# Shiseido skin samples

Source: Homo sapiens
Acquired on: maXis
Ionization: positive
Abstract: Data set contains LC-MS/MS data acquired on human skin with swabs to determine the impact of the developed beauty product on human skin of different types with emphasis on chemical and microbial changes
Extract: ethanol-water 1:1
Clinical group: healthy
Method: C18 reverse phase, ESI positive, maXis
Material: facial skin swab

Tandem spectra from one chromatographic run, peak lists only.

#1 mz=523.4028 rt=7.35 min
86.1050  66
164.0778  41
177.1054  48
177.1304  44
201.0740  51
223.1138  41
261.8713  65
283.1749  90
283.2001  52
285.2737  100
297.2841  43
321.9318  42
329.3093  52
359.1960  49
370.8894  57
410.8433  48
479.4092  51
507.5063  42

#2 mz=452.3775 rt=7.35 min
89.0587  15
121.1006  5
133.0879  24
149.1281  4
177.1107  11
221.1372  10
238.9139  6
239.1436  13
285.2784  9
377.2737  5
395.3247  5
403.7393  6
409.3270  5
431.2574  5
435.3672  100
436.3669  29
437.3658  9
450.2594  55

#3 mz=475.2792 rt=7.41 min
97.0628  14
117.0915  18
157.1207  14
175.1312  18
189.1084  18
206.1510  22
251.0452  100
307.1088  89
307.1457  13
308.1127  17
312.2898  14
349.9071  17
363.1729  87
364.1727  45
371.0921  14
419.2318  65
420.2324  22
444.2440  15

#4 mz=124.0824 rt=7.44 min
123.0884  9
124.0861  100
124.2727  1

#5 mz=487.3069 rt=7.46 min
81.0254  29
82.0344  25
99.0754  45
133.0853  58
153.1619  31
157.1211  100
177.1136  28
215.1597  30
219.1191  27
310.2840  34
311.2959  69
329.1835  26
369.8237  30
377.2188  28
445.2862  25
447.3182  41
449.8301  36
485.3204  68

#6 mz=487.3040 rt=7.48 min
99.0814  52
117.0920  41
176.9640  43
177.1232  42
215.1227  62
215.1718  39
264.1787  57
280.0266  51
309.2797  60
311.2935  55
313.2104  43
314.8415  36
343.1753  62
466.3036  43
476.3224  38
485.3030  65
485.3432  43
485.3815  100

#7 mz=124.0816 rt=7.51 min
79.6827  100

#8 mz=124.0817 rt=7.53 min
123.0874  13
124.0536  10
124.0854  100

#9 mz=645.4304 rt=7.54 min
124.0805  8
133.0852  9
159.1343  7
205.1144  6
227.1234  5
235.2884  7
257.1602  6
347.1672  7
386.2079  9
448.2716  5
522.9606  7
559.2725  6
615.3568  7
620.3973  6
627.3304  6
642.3997  8
643.0154  5
643.4411  100

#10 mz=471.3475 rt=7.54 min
181.1243  54
203.1765  74
245.0696  67
265.1273  86
275.2190  81
309.2751  100
316.0729  74
337.2123  98
349.1795  59
376.2104  82
407.7934  91
411.3586  68
414.3872  93
416.2208  53
419.2301  70
456.8093  94
463.3287  96
469.3069  89

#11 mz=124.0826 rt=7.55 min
123.0518  19
123.0923  10
124.0864  100

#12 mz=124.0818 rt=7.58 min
123.0820  11
124.0380  15
124.0854  100
124.1134  4
124.1451  1

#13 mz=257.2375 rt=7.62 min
89.0575  20
101.0562  36
103.0757  100
129.0917  19
139.1486  27
139.9890  20
163.0759  33
163.1445  17
167.1366  19
185.1003  27
187.1697  24
191.1794  34
215.1960  35
219.1937  26
219.2133  37
251.9073  23
253.9054  24

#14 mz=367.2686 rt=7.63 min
101.0829  25
117.0877  28
196.0736  25
228.1898  49
273.9280  30
313.2044  35
331.1188  14
331.2123  100
332.1092  11
333.8944  15

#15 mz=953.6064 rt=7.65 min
183.0941  58
233.0684  82
439.3382  61
475.2881  58
667.7639  67
710.4127  76
734.5087  60
748.9699  63
764.7084  67
821.5964  64
881.0528  80
921.5997  55
923.5671  69
936.5720  99
949.5656  100
949.6403  60
951.6461  91
951.6865  73

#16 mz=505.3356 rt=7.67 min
81.0304  43
99.0802  74
117.0888  100
157.1221  74
175.1310  18
206.1417  25
215.1683  30
233.1732  29
234.1712  15
273.1981  14
280.0544  17
292.2299  17
311.2946  23
371.2453  15
372.2409  21
379.8524  16
407.2951  19
429.2918  16

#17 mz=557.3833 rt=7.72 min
151.1388  79
199.1412  50
221.1391  67
223.0631  71
255.1453  86
268.2736  69
311.2954  79
312.2958  100
314.2765  73
325.3168  45
366.7791  52
373.7674  65
457.3215  55
487.0583  58
540.3633  57
554.3867  58
555.4429  62
555.8542  83

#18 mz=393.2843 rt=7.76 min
133.0886  80
169.0069  20
295.3666  21
301.0873  58
337.1234  100
354.2811  56
358.8740  46
368.8528  66
370.1799  20
391.2504  26
391.4810  29

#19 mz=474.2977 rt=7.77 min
133.0797  100
185.1142  28
201.0063  72
298.9610  17
313.3111  46
314.2877  75
328.7775  65
351.7078  80
360.8470  67
369.1203  46
370.3213  30
418.2485  55
441.3773  89
457.1176  57

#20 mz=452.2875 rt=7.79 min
145.0838  13
191.0869  43
276.1567  49
292.0323  24
325.3359  47
332.9720  8
371.3700  19
388.9009  27
428.7873  29
430.8261  29
431.4818  20
436.1340  31
437.2495  35
441.8090  45
449.8117  65
450.2597  100

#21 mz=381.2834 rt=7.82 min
90.9750  72
109.1063  54
199.0257  89
207.0125  73
214.2531  81
237.1674  100
247.1123  16
277.1554  16
292.1449  52
319.2536  44
321.2048  84
345.8651  78
356.1902  16
364.3155  46

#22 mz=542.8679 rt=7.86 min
81.0299  49
99.0775  52
99.1015  19
101.0862  20
110.0555  18
117.0898  31
157.1208  100
175.1375  29
215.1635  69
233.1719  41
235.1613  30
331.2465  22
369.2823  19
389.2507  24
390.2651  19
429.2894  21
527.3657  18
534.3775  38

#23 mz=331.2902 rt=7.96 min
89.0438  19
99.0620  13
125.0745  23
131.0825  4
132.1001  9
139.0802  23
140.0768  18
141.1054  15
145.1107  21
162.9020  13
238.2220  11
289.2685  17
314.2841  15
329.1878  12
331.2950  100

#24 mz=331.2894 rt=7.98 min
103.0562  47
107.0568  100
115.8586  14
158.9671  77
159.1186  45
221.8746  41
240.2629  58
284.8114  32
299.8047  13
313.8708  57

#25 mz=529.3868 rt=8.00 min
80.9472  20
189.0134  19
209.9970  17
219.1433  22
227.0818  16
313.2081  22
327.2016  16
342.7642  20
423.7871  17
457.3605  30
457.7776  19
470.7458  19
471.9422  17
482.8156  17
488.6973  18
499.3594  16
526.3777  42
527.3881  100

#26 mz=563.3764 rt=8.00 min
81.0277  29
99.0788  61
117.0875  100
118.0931  54
157.1212  92
175.1429  23
176.1320  29
206.1349  33
207.1382  23
215.1651  96
264.1854  30
264.7869  31
291.2101  34
349.2674  23
371.2462  24
388.1968  26
447.2947  30
487.3141  26

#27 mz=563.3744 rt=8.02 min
81.0320  33
99.0784  61
115.0733  56
117.0884  41
157.1209  100
158.1265  23
175.1300  97
206.1407  50
215.1640  48
233.1762  47
291.2069  18
313.2059  18
349.2602  22
389.2863  25
429.2839  22
469.3153  27
487.3169  30
539.0110  19

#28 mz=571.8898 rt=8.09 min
99.0782  60
115.0762  29
117.0894  48
157.1234  100
175.1327  34
195.0983  30
233.1702  23
261.1477  25
264.1730  26
280.2722  25
293.2004  30
371.2500  25
487.3193  26
531.3588  44
550.4976  24
562.0347  28
563.3827  26
569.4817  29

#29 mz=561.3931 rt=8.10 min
81.0273  23
115.0740  26
117.0879  72
136.1236  21
147.1011  21
157.1229  100
206.1426  44
233.1725  49
273.2145  23
291.2149  35
349.2602  18
353.2372  25
412.2715  27
470.3154  18
498.7789  18
545.7591  26
559.1390  39
561.3928  24

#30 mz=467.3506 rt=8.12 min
182.0124  99
207.0097  89
221.1266  72
233.1666  89
281.2477  65
319.2481  100
322.8314  69
329.2466  67
363.1351  96
433.2647  15
462.0169  13
465.3576  74

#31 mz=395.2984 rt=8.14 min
220.8844  100
277.2118  52
329.0030  31
359.7804  32
378.3259  37
393.3002  68
393.3477  83

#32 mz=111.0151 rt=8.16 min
88.9997  71
111.0164  100

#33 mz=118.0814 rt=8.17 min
118.0864  100
118.1244  13

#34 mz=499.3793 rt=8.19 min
101.0719  100
240.8551  39
299.8625  31
302.8091  78
319.0521  63
339.3197  69
344.8628  30
375.8465  10
382.7630  57
406.7045  57
436.9814  52
440.3260  62
475.9333  16
493.8804  73
497.3847  67

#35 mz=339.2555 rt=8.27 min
132.9771  72
177.0872  58
256.2601  55
269.2623  66
278.9544  63
289.9090  57
295.0842  45
337.1229  100

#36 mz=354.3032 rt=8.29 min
103.0866  22
117.0714  22
158.0604  14
175.1324  14
176.9689  6
240.9194  14
280.8724  14
294.0779  20
313.3066  18
331.3002  100
336.3438  10

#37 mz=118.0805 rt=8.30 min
91.9237  23
115.9638  100

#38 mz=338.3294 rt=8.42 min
142.1805  46
196.8664  32
212.2061  23
213.1978  47
254.2392  37
256.2503  47
258.8592  15
282.2818  19
301.8241  29
304.3169  37
309.8567  28
321.3135  100
322.3234  27
323.3426  33

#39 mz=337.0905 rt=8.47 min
96.9409  18
111.1154  59
134.9983  35
137.1307  26
158.9663  91
192.8404  17
200.9520  77
228.9831  49
244.9329  17
319.3068  45
321.3158  100
328.9835  17

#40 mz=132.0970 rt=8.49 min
86.0964  100
87.1002  27
98.0564  31
115.9603  23
116.9765  40
117.9589  24
125.0669  21
132.0989  85

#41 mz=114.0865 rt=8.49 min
113.0569  19
114.0499  7
114.0897  100

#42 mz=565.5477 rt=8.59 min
190.8707  4
199.0952  6
208.9124  3
281.3364  4
282.2794  100
283.2792  16
299.3037  20
309.3270  20
310.3069  43
311.2744  5
311.3139  12
312.3168  7
327.3418  16
347.7804  4
400.7292  4
425.7396  4
562.1442  4
563.4342  4

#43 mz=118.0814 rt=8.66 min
116.9620  21
118.0352  13
118.0872  100

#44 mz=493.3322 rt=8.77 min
162.9028  90
198.8063  18
231.0562  48
327.2645  68
328.2990  100
349.2317  51
383.8005  71
476.4518  41
491.3770  75

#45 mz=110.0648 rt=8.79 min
97.0290  13
99.5118  100

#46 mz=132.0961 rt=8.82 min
86.0943  100
92.0049  35
109.0169  45

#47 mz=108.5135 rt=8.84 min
107.9676  44
108.0775  100

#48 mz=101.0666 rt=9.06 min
99.1469  4
101.0692  100

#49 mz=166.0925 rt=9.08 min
124.0878  100
125.0799  58
126.1289  49
138.1071  32

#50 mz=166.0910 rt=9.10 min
120.0801  60
124.0838  100
125.0789  83

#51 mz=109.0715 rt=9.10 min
109.0735  100

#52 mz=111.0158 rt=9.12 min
88.0034  37
97.0065  42
100.0137  51
106.0134  100

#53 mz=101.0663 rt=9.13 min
101.0687  100
101.2230  3

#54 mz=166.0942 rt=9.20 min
124.0862  100
125.0794  58
125.1636  30
149.0651  9

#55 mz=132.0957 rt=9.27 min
86.0956  100
94.0128  6
124.9612  27
126.9632  32

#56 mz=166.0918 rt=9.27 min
107.0809  10
124.0528  66
124.0814  76
125.0852  100
137.0703  64
149.0922  67

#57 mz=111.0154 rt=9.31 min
97.0110  100
100.0583  10
101.0119  59

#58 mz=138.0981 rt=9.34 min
137.0840  29
137.1097  100
138.0446  17
138.1028  94

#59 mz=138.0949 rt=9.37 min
136.9706  30
137.0696  30
137.1300  23
138.0646  5
138.1020  100

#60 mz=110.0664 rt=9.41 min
109.0764  35
109.4380  6
109.5147  10
110.0713  100
